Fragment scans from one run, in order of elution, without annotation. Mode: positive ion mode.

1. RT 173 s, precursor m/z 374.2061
            m/z intensidade [%]
-------------------------------
        345.210              12
        313.944              16
        313.205              16
        300.155              13
        289.985              20
        275.206              56
        267.108              11
        261.024              13
        258.178              12
        257.193              16
        257.170              10
        247.930              14
        244.127              17
        243.092              10
        234.124              11
        214.139              12
        209.132              11
        205.134              15
        186.124              21
        179.119              14
        175.117              18
        174.056              32
        173.127              19
        169.059              10
        166.055              10
        157.129              16
        155.081              13
        150.093              15
        147.112              53
        146.063              49
        136.076              22
        130.102              21
        130.084              12
        129.100             100
        110.069              21
        104.051              44

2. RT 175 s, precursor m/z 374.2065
            m/z intensidade [%]
-------------------------------
        313.201              15
        297.990              22
        289.083              17
        285.128              15
        275.207              44
        271.072              16
        258.179              25
        258.153              18
        257.197              20
        247.076              21
        242.183              17
        235.121              25
        229.155              47
        226.909              15
        215.057              19
        213.087              15
        212.105              15
        197.060              16
        187.074              19
        186.125              16
        174.056              53
        173.127              70
        171.111              27
        159.074              26
        157.133              18
        147.114              30
        147.066              20
        146.062              94
        137.076              20
        136.074              37
        130.086              27
        129.102             100
        115.079              24
        110.070              33
        104.052              80
         98.059              21

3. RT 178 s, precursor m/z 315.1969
            m/z intensidade [%]
-------------------------------
        306.108              14
        272.124              25
        262.136              28
        243.129              26
        240.074              12
        229.112              13
        227.172              14
        226.124              15
        215.132              16
        212.032              11
        201.123              33
        197.082              11
        194.029              12
        192.068              12
        187.068              11
        183.117              38
        182.036              11
        158.093              11
        156.102              37
        147.111              20
        146.905              12
        139.088              15
        138.103              13
        136.080              13
        134.046              12
        133.095              12
        131.071              13
        130.998              11
        130.089              16
        129.102             100
        121.043              12
        120.079              12
        111.088              22
        102.090              11
        102.056              26
         84.078              12

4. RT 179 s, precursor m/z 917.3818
            m/z intensidade [%]
-------------------------------
        913.386              26
        909.375              25
        809.830              26
        786.305              27
        671.780              26
        670.777              50
        670.326              25
        669.320              31
        661.779              33
        568.265              31
        456.226              27
        441.167              27
        436.220              24
        369.138              24
        347.154              79
        330.131              79
        329.144              62
        326.174              59
        313.130              27
        312.115              42
        300.111              30
        299.131              56
        259.095              38
        258.107              33
        241.081              34
        240.096              68
        218.112              91
        216.093              45
        213.086              75
        212.103              26
        204.084              25
        201.086             100
        200.103              86
        199.107              50
        185.090              37
        102.053              23

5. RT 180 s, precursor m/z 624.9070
            m/z intensidade [%]
-------------------------------
        623.029              30
        622.029             100
        558.017               4
        541.008               3
        540.005              12
        477.987               5
        475.992               2
        455.986               3
        413.975               2
        393.970               3

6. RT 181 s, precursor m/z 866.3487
            m/z intensidade [%]
-------------------------------
        866.349              69
        848.331              14
        778.312               7
        777.311               7
        732.282               5
        690.266               7
        633.251              16
        632.250               8
        615.240               5
        587.246               5
        575.226               7
        543.195               9
        462.212               8
        461.206              15
        460.201             100
        456.168               5
        442.190              18
        424.187               8
        407.150              18
        399.147               6
        383.149               6
        372.160               5
        371.155              10
        353.146               5
        345.144               6
        342.128               5
        320.121               7
        284.122              15
        235.107               6
        228.103               8
        227.101              26
        213.083               7
        207.111              16
        199.107               8
        177.083               5
        120.081               8

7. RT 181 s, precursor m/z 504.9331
            m/z intensidade [%]
-------------------------------
        458.244              32
        442.227              45
        411.148              24
        404.211              27
        325.189              24
        324.159              24
        313.182              48
        308.157              32
        291.131              66
        263.141              27
        262.152              26
        258.141              50
        258.106              32
        244.138              24
        240.127              40
        240.095              50
        221.129              38
        216.135              33
        215.137              41
        212.103              24
        198.121              28
        195.074              42
        194.112              24
        193.132              39
        187.138              32
        187.109              26
        185.090              29
        183.149              69
        173.094              24
        155.080              61
        136.074              47
        130.106              39
        129.100             100
        129.069              26
        125.068              26
        110.070              26

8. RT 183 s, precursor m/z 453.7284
            m/z intensidade [%]
-------------------------------
        426.216              10
        374.147              12
        354.856              10
        339.132              10
        333.189              12
        332.191              20
        315.167              10
        297.151              16
        288.134              32
        270.124              11
        260.140              10
        258.143              29
        246.089              17
        240.136              12
        231.054              10
        224.106              13
        222.123              10
        203.122              59
        189.068              19
        186.086              13
        173.123              15
        169.060              17
        161.074              10
        158.100              33
        157.096              45
        148.115              11
        147.113              29
        138.065              11
        136.074              13
        130.103              12
        129.102             100
        120.080              17
        113.071              15
        111.073              12
        110.069              14
        104.051              23

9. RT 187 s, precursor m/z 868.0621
            m/z intensidade [%]
-------------------------------
        868.064              91
        862.393              32
        862.068              25
        844.413              31
        843.419              35
        815.885              17
        780.871              16
        778.320              16
        746.363              20
        700.222              17
        689.356              18
        655.358              17
        590.289              17
        578.191              17
        527.249              17
        460.209              21
        454.223              23
        422.216              29
        412.217              18
        373.134              21
        343.195              29
        339.191              16
        326.168              49
        308.159              16
        299.171              20
        283.181              37
        244.095              16
        230.154              25
        226.082              21
        214.090              22
        213.084             100
        189.122              31
        185.092              74
        183.148              23
        155.083              17
        101.072              25

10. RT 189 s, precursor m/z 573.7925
            m/z intensidade [%]
-------------------------------
        573.791              56
        565.278              18
        531.232              21
        515.190              18
        514.200              28
        487.265              20
        487.215              19
        374.231              19
        370.180              17
        357.177              31
        339.205              17
        322.136              20
        310.148              18
        289.128              19
        275.167              27
        258.143             100
        244.128              36
        244.091              35
        243.135              22
        241.121              18
        239.146              25
        228.130              18
        227.121              17
        226.115              37
        226.076              17
        208.107              20
        203.100              18
        198.124              22
        174.057              27
        147.110              26
        146.063              34
        130.105              20
        130.089              32
        129.101              71
        129.066              17
        110.070              19

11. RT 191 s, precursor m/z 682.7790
            m/z intensidade [%]
-------------------------------
        658.606              17
        649.557              16
        628.263              17
        623.030              17
        622.024             100
        592.209              16
        579.895              18
        553.195              17
        518.677              17
        518.369              17
        497.229              16
        454.234              17
        413.167              26
        399.144              16
        373.177              18
        356.117              26
        316.147              17
        315.162              20
        254.154              16
        218.112              23
        217.081              17
        216.099              19
        213.152              23
        213.087              42
        205.120              22
        201.086              21
        185.092              62
        171.068              19
        169.096              16
        167.084              27
        156.085              21
        153.066              17
        141.099              28
        129.061              27
        125.075              21
        102.052              21

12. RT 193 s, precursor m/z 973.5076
            m/z intensidade [%]
-------------------------------
        973.511              75
        934.446              18
        900.915              17
        871.259              17
        869.505              19
        860.449              18
        854.010              18
        842.239              16
        794.438              30
        759.423              17
        758.923              21
        758.431              33
        653.728              16
        639.872              18
        622.035              20
        599.253              22
        557.083              16
        554.840              18
        499.268              26
        480.257              16
        462.275              19
        433.194              17
        432.192              28
        431.177              42
        426.230              16
        414.171              41
        413.166             100
        360.144              23
        342.128              80
        314.132              22
        258.106              19
        241.076              24
        240.133              50
        213.093              19
        145.056              19
        127.047              16

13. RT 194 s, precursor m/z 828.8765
            m/z intensidade [%]
-------------------------------
        828.874              13
        826.894               8
        823.352               9
        819.378              12
        781.355               9
        717.278               9
        716.298              14
        629.272               9
        627.271               9
        624.288              11
        588.279               9
        512.245               9
        500.234              16
        495.226              15
        402.174              15
        401.164              57
        384.186              29
        383.152              12
        374.163              11
        371.117               9
        358.175               8
        303.103              14
        302.098             100
        286.171               8
        284.093               9
        274.104              17
        240.096               9
        239.118               9
        229.116              14
        217.078               9
        216.095               8
        189.077              10
        187.071               9
        173.056              27
        171.148              10
        102.054              13

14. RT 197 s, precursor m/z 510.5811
            m/z intensidade [%]
-------------------------------
        493.246              15
        489.280              11
        488.287              29
        465.258              10
        422.216              16
        417.247              28
        394.208              13
        380.168              18
        349.202              11
        309.130              15
        304.161              23
        287.134              20
        269.123              14
        266.124              11
        252.104              25
        251.120              13
        250.128              11
        234.097              10
        224.113              18
        215.140              11
        201.087              20
        195.088              18
        178.062              10
        175.118              37
        173.089              17
        167.091              13
        157.132              10
        155.082              16
        154.063              12
        136.075             100
        130.049              10
        129.063              17
        119.046              10
        116.069              11
        110.071              39
        102.054              23

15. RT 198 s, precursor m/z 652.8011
            m/z intensidade [%]
-------------------------------
        652.802              92
        590.322              18
        588.263              16
        585.254              20
        553.292              22
        544.204              62
        518.275              18
        484.207              16
        467.214              16
        455.261              14
        415.159              28
        414.202              21
        389.242              14
        344.130              44
        343.130              16
        332.127              17
        314.127              16
        276.155              33
        274.146              15
        258.143              36
        255.140              14
        254.153              22
        244.128              41
        230.110              19
        226.119              48
        214.090              16
        213.088              52
        209.093              27
        201.084              23
        187.106              26
        173.129              16
        159.111              29
        147.111              49
        130.050              17
        129.102             100
        102.055              31

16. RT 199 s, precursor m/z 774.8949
            m/z intensidade [%]
-------------------------------
        711.392              16
        647.358              12
        640.365              22
        622.027              13
        560.320              13
        559.815              23
        494.263              24
        480.268              12
        479.262              32
        473.274              28
        472.318              13
        472.278              50
        454.261              13
        432.173              17
        413.164              67
        408.229              23
        387.147              16
        365.217              18
        360.141              43
        342.127             100
        326.175              24
        316.114              21
        314.135              12
        311.178              15
        287.132              12
        259.092              24
        258.143              19
        241.083              32
        240.134              63
        213.084              35
        185.087              14
        169.132              13
        169.098              46
        141.101              21
        136.075              18
        129.101              15

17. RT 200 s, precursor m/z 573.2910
            m/z intensidade [%]
-------------------------------
        483.205               4
        462.246               7
        461.245              26
        457.228               9
        429.228               5
        427.211               3
        404.225               4
        373.169               4
        358.158              25
        340.137               3
        330.166               4
        300.166               3
        300.124               3
        299.127               4
        294.173               3
        286.144               3
        256.094               7
        246.152               5
        243.133               4
        231.123               4
        230.118               5
        229.118              39
        211.143               4
        211.105               5
        202.125              13
        201.123             100
        199.144               3
        187.069               4
        183.113               6
        175.118              17
        171.148               4
        158.093               7
        129.102               4
        120.079               4
        112.087               4
        102.053               5

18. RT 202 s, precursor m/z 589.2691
            m/z intensidade [%]
-------------------------------
        553.753               4
        549.222               5
        497.209               3
        488.697               4
        466.150               5
        454.198               3
        420.227               3
        396.113               4
        391.065               3
        315.164               4
        309.148               3
        306.093               5
        287.169               3
        284.191               3
        282.088               5
        281.090               5
        275.013               3
        272.168               4
        250.122               4
        240.141               4
        216.136               4
        213.157               3
        198.127               4
        186.130               3
        185.163               8
        185.128              47
        183.114               4
        172.073               4
        171.107               3
        158.136              14
        157.133             100
        147.111               4
        143.115               5
        141.102               3
        130.086               4
        129.101               5

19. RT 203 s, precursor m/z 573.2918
            m/z intensidade [%]
-------------------------------
        544.189              16
        500.279              17
        465.215              19
        462.242              22
        461.244              32
        404.226              20
        358.161              34
        336.680              23
        328.178              22
        327.133              19
        316.141              17
        285.169              25
        284.136              16
        280.160              16
        274.106              15
        256.134              19
        243.127              18
        230.121              37
        229.118              66
        214.156              18
        208.107              21
        202.124              25
        201.124             100
        189.086              18
        183.112              21
        179.052              18
        175.119              53
        172.061              16
        171.110              20
        157.133              19
        155.119              15
        136.074              16
        129.100              18
        116.068              20
        113.065              21
        110.069              22

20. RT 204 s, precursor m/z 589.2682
            m/z intensidade [%]
-------------------------------
        497.212               6
        455.245               6
        452.199               6
        436.100               8
        435.154               7
        413.142               7
        412.184               7
        379.111               5
        315.097               6
        281.085               5
        272.175              10
        262.116               6
        255.152               8
        250.121               5
        248.109               7
        240.135               5
        232.110               6
        227.098               6
        216.141               6
        215.136               6
        202.077               8
        200.138              10
        197.132               9
        185.162              16
        185.127              57
        185.093               5
        185.058               7
        183.112               7
        171.109               6
        158.137              11
        157.132             100
        147.109              12
        143.116               8
        136.073               7
        130.083               8
        129.101              17

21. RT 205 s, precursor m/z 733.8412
            m/z intensidade [%]
-------------------------------
        695.447              17
        650.592              16
        639.457              16
        624.345              25
        622.306              19
        585.787              16
        572.735              15
        540.439              17
        534.787              23
        518.258              18
        487.223              19
        462.283              19
        394.209              18
        387.148              65
        373.211              16
        349.205              27
        341.130              26
        317.123              42
        316.749              17
        316.115             100
        288.117              62
        286.105              20
        281.122              21
        275.066              30
        245.077              22
        227.063              55
        217.076              24
        215.102              17
        213.111              18
        209.091              18
        185.090              15
        157.094              21
        148.038              18
        147.114              24
        126.053              18
        110.071              18

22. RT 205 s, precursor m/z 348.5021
            m/z intensidade [%]
-------------------------------
        346.150              11
        331.942              10
        329.087              11
        323.207              13
        305.167              11
        286.013              11
        272.114              13
        267.115              13
        260.198              29
        260.100              12
        255.151              11
        247.929              12
        244.127              15
        239.110              26
        226.120              19
        209.092              20
        204.066              11
        199.113              13
        195.151              12
        189.068              11
        187.143              10
        181.069              10
        180.041              12
        180.017              11
        176.116              12
        175.122              12
        175.086              10
        170.056              17
        147.113              32
        143.121              11
        130.085              25
        129.102             100
        127.083              15
        124.037              15
        120.080              16
        110.094              11

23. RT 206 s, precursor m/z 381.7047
            m/z intensidade [%]
-------------------------------
        373.210              16
        370.261              19
        334.652              14
        331.242              22
        316.126              18
        313.205              21
        311.171              14
        299.176              17
        295.193              14
        287.151              17
        260.200              14
        249.119              14
        244.100              17
        240.138              21
        233.069              14
        232.113              22
        227.121              18
        226.077              22
        201.125              14
        199.110              18
        187.130              15
        186.091              15
        183.108              14
        175.120              25
        173.127              14
        159.091              19
        158.089              19
        157.073              14
        156.076              14
        147.110              23
        141.073              21
        140.077              21
        129.100              39
        120.079             100
        112.088              27
        103.054              22

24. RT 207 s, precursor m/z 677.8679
            m/z intensidade [%]
-------------------------------
        673.382              28
        669.352              26
        612.296              34
        557.293              25
        515.232              27
        513.227             100
        484.253              52
        476.245              29
        467.228              26
        439.225              59
        436.752              40
        422.204              32
        384.181              35
        370.205              55
        359.263              38
        315.130              26
        313.149              63
        309.120              29
        300.160              38
        300.129              38
        295.142              27
        283.102              43
        269.126              26
        260.197              71
        259.178              80
        228.130              27
        186.088              85
        185.127              88
        171.110              34
        169.061              46
        157.133              97
        147.111              37
        141.067              26
        130.083              27
        129.064              61
        101.069              27

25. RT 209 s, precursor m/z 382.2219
            m/z intensidade [%]
-------------------------------
        339.210              27
        337.148              19
        331.211              34
        313.207              35
        304.172              16
        300.172              20
        299.165              48
        296.194              17
        290.005              19
        270.115              18
        260.196              29
        244.130              26
        242.194              15
        230.114              17
        228.135              26
        227.063              19
        224.140              21
        213.092              19
        209.088              29
        203.100              60
        201.123              16
        199.178              16
        199.070              22
        195.157              16
        184.106              15
        168.101              16
        167.082              21
        157.129              22
        147.114              29
        139.081              24
        130.086              19
        129.102             100
        120.079              90
        115.081              18
        110.072              28
        102.052              26

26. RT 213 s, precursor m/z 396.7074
            m/z intensidade [%]
-------------------------------
        384.213              15
        371.176              26
        345.187              18
        294.181              13
        285.155              49
        278.151              31
        239.102              14
        231.115              14
        228.134              24
        226.151              26
        217.095              13
        214.120              21
        213.082              14
        212.921              14
        201.120              13
        195.108              17
        189.072              36
        187.110              13
        186.124              45
        175.120              19
        175.072              14
        171.110              60
        169.097              20
        158.091              13
        155.119              22
        147.111              26
        143.116             100
        141.101              21
        136.078              13
        130.085              31
        129.102              43
        127.086              14
        120.079              21
        115.959              20
        110.069              15
        104.054              25

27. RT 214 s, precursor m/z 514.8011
            m/z intensidade [%]
-------------------------------
        514.803              96
        485.719              30
        475.170              37
        450.676              37
        441.768              55
        441.277              57
        433.195              35
        417.197              57
        326.131              29
        313.159              32
        298.176              31
        282.146              29
        272.166              37
        267.150              37
        245.126              30
        244.170              35
        225.091              33
        215.140              32
        213.167              31
        201.124              75
        197.128              31
        185.163              29
        183.109              37
        181.095              34
        173.126              42
        173.093              37
        171.110              33
        159.112              41
        157.095              62
        147.114              40
        143.120              53
        130.084              39
        129.100              49
        120.080             100
        113.073              43
        110.067              43

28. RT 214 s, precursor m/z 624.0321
            m/z intensidade [%]
-------------------------------
        624.032               3
        622.028             100
        558.015               4
        541.008               2
        540.006              11
        477.989               4
        475.992               2
        455.988               3
        393.969               2

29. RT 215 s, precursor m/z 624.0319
            m/z intensidade [%]
-------------------------------
        624.031               2
        622.029             100
        558.014               4
        540.005              13
        477.987               5
        475.993               2
        455.985               2
        413.978               2
        393.970               3

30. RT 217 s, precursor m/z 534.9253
            m/z intensidade [%]
-------------------------------
        495.265              17
        495.188              14
        494.266              24
        468.208              14
        358.137              12
        352.196              16
        346.105              15
        340.180              13
        336.148              12
        330.668              13
        328.166              18
        249.160              12
        249.125              14
        249.096              24
        247.108              12
        245.130              14
        244.088              23
        243.123              13
        242.112              16
        233.089              13
        231.096              14
        217.135              21
        215.136              21
        213.088              16
        207.088              12
        176.103              13
        175.119              15
        171.102              16
        155.076              16
        143.116              26
        137.076              15
        136.075             100
        120.078              23
        119.049              15
        110.069              42
        101.072              13

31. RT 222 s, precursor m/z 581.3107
            m/z intensidade [%]
-------------------------------
        564.287              12
        563.283              52
        466.226               8
        398.209               9
        397.207              12
        380.196               8
        379.199              22
        357.169               7
        351.201               7
        344.177               7
        339.163               9
        327.171              11
        326.167              23
        308.160              18
        286.176              13
        286.139              17
        282.151               7
        278.154              13
        268.126              17
        250.118               7
        243.132              21
        225.122              10
        216.141              14
        215.138             100
        198.130               7
        197.127              34
        185.093              12
        183.151               7
        173.091              31
        170.115              11
        167.080              13
        147.112              11
        145.096              11
        130.089              12
        129.102              14
        102.053               8

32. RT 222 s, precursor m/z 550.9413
            m/z intensidade [%]
-------------------------------
        393.258              20
        358.206              41
        341.178              47
        330.134              22
        329.190              18
        325.183              94
        315.165              18
        314.178              23
        313.190              22
        302.136              39
        297.189              35
        286.188              19
        284.120              21
        249.123              24
        244.165             100
        244.127              20
        240.097              49
        237.120              31
        231.099              51
        227.175              49
        226.118              23
        215.137              30
        211.142              41
        207.108              24
        203.100              41
        201.087              44
        199.179              81
        183.148              44
        183.075              23
        175.117              31
        169.097              20
        147.113              19
        136.073              27
        129.101             100
        120.081              34
        102.053              30

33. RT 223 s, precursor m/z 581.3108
            m/z intensidade [%]
-------------------------------
        564.278              27
        563.280              54
        470.207              17
        466.223              16
        379.196              28
        371.174              17
        339.163              14
        309.165              25
        308.166              29
        286.176              21
        286.137              35
        284.158              14
        278.154              19
        268.128              37
        243.134              22
        227.068              14
        225.124              29
        216.141              34
        215.138             100
        201.084              14
        199.107              13
        197.128              34
        195.115              14
        187.144              13
        185.129              16
        185.089              20
        173.091              21
        170.116              29
        169.099              19
        167.085              13
        155.081              14
        147.113              13
        145.097              39
        136.074              19
        115.089              13
        102.054              18

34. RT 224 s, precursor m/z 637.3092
            m/z intensidade [%]
-------------------------------
        637.314              21
        631.991              14
        602.025              16
        585.247              23
        582.299              14
        497.764              13
        415.164              18
        391.192              13
        362.230              26
        344.131              18
        332.133              14
        318.113              18
        315.179              15
        267.150              17
        256.163              16
        245.133              13
        244.129              26
        240.135              23
        234.145              20
        226.118              24
        217.118              14
        215.138              17
        213.087              34
        210.092              13
        203.079              17
        199.110              15
        183.146              14
        179.089              16
        169.099              19
        147.110              14
        130.083              19
        129.102             100
        121.084              13
        110.069              15
        104.054              14
        102.053              20

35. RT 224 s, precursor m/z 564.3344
            m/z intensidade [%]
-------------------------------
        564.342              42
        516.304              20
        514.801              34
        512.230              31
        468.260              25
        441.774              46
        441.267              95
        433.260              23
        432.754              68
        432.247              22
        330.153              21
        304.102              20
        296.174              21
        272.172              49
        255.147              37
        254.154              28
        248.146              24
        247.134              23
        228.123              27
        227.172              25
        219.148              44
        217.128              22
        215.136              25
        212.103              21
        204.129              20
        187.146              22
        185.091              31
        175.119              25
        167.077              21
        157.093              35
        155.082              23
        136.079              22
        130.064              22
        129.101              40
        120.079             100
        101.069              23

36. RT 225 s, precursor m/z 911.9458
            m/z intensidade [%]
-------------------------------
        911.946              79
        840.346              10
        828.744              10
        790.389              18
        789.926              11
        771.316               8
        718.886               9
        715.635               8
        714.317               8
        707.451               8
        706.403               9
        705.415              31
        669.355               9
        637.767               8
        613.264               8
        559.307               8
        506.109               8
        487.217              12
        486.215              27
        470.225              10
        438.244               8
        388.155              29
        387.148             100
        346.141               9
        341.139               8
        317.116              21
        316.111             100
        304.113               9
        288.119              31
        286.098               8
        260.196              17
        258.109               8
        245.077              21
        228.068              11
        227.067              39
        215.096              10

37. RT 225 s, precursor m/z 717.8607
            m/z intensidade [%]
-------------------------------
        609.845              25
        569.783              33
        569.275              36
        568.777              31
        549.288              29
        541.259              23
        469.196              23
        450.225              24
        380.200              25
        368.231              25
        350.156              23
        335.186              18
        325.182              25
        317.200              20
        313.150              21
        297.155              29
        295.077              20
        279.138              19
        278.113              28
        267.106              19
        258.100              21
        254.151              23
        230.072              21
        227.121              20
        226.118             100
        221.094              59
        211.104              21
        198.126              19
        193.099              66
        186.087              83
        185.088              23
        169.098              20
        158.092              18
        151.082              19
        136.073              62
        129.102              19

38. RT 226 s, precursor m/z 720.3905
            m/z intensidade [%]
-------------------------------
        720.392             100
        718.383              27
        702.881              22
        685.357              37
        684.875              25
        636.841              19
        627.848              20
        584.304              19
        569.281              19
        568.779              29
        546.300              26
        545.298              37
        485.254              19
        483.249              36
        446.237              43
        396.225              56
        368.227              32
        325.186              28
        317.189              25
        299.175              20
        297.152              73
        279.148              27
        227.116              26
        226.118              82
        213.091              19
        198.124              22
        186.084              48
        183.113              29
        175.119              42
        169.096              39
        147.110              20
        141.100              32
        136.075              49
        129.101              20
        115.087              42
        101.069              32

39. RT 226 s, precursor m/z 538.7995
            m/z intensidade [%]
-------------------------------
        537.284              15
        529.239              20
        526.260              23
        525.259              33
        432.711              16
        376.180              32
        362.200              32
        359.162              16
        287.166              17
        245.137              22
        244.130              19
        240.133              24
        230.149              19
        227.101              36
        219.111              18
        217.076              19
        215.139              26
        214.110              18
        213.159              90
        211.140              15
        209.098              18
        201.124              24
        199.106              36
        191.116              18
        186.166              22
        185.164             100
        183.150              20
        175.118              16
        159.074              19
        147.112              48
        136.073              23
        129.102              88
        121.085              17
        120.081              50
        110.070              27
        104.053              22

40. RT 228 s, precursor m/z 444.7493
            m/z intensidade [%]
-------------------------------
        416.211               8
        391.214              10
        390.214              20
        373.176               9
        357.189               9
        356.181              10
        346.195               8
        270.122               8
        264.072               7
        258.141              10
        244.125              14
        244.101              11
        234.141               7
        232.146               7
        226.119              25
        204.131              36
        197.126               7
        197.093               9
        187.108              16
        185.133               8
        170.066               7
        169.096              12
        159.090             100
        147.114              26
        145.059               8
        144.084              14
        143.115              16
        143.081              18
        136.074               8
        132.080               7
        130.065              14
        129.101              18
        121.067               7
        120.077               9
        115.088              13
        110.070              13

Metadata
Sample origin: Mus musculus
Instrument: maXis
Preparation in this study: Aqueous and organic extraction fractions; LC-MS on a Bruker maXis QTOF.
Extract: aqueous
Title: Mouse dataset
Tags: Mouse
Repository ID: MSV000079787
